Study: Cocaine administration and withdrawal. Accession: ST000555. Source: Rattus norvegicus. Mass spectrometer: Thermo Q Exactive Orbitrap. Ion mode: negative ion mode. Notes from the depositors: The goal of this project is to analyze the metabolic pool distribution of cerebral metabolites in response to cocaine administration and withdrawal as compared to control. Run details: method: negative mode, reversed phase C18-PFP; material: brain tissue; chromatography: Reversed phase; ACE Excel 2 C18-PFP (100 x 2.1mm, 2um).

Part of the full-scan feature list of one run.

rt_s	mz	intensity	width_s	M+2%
358	250.6	6.8e3	3	-
358	606.7	6.8e3	13	-
358	307.4	6.6e3	10	-
358	703.4	6.3e3	4	-
358	797.6	5.4e3	6	-
358	659.7	3.4e4	15	-
358	692.4	2.1e4	8	-
358	621.7	1.4e4	4	-
358	915.2	1.2e4	4	-
358	229.0	1.1e4	4	-
358	701.7	1.1e4	3	-
358	625.2	9.9e3	6	-
358	977.2	8.6e3	4	-
358	667.7	8.0e3	4	-
358	442.2	6.7e3	4	-
359	422.8	1.7e4	3	-
359	405.4	1.5e4	5	-
359	879.4	1.2e4	3	-
359	943.3	1.1e4	5	-
359	907.1	1.1e4	3	-
359	856.3	9.5e3	4	-
359	866.7	8.4e3	2	-
359	501.4	7.6e3	5	-
359	461.5	6.7e3	12	-
359	463.2	6.5e3	3	-
359	660.7	3.3e4	13	-
359	899.0	2.1e4	2	-
359	836.4	2.0e4	4	-
359	773.6	1.9e4	19	-
359	913.2	1.8e4	4	-
359	536.6	1.6e4	3	-
359	690.5	1.4e4	3	-
359	982.1	1.4e4	5	-
359	709.4	1.2e4	4	-
359	474.6	1.1e4	6	-
359	792.7	1.0e4	4	-
359	794.7	9.8e3	6	-
359	605.8	9.7e3	7	-
359	682.8	8.9e3	2	-
359	457.3	7.1e3	4	-
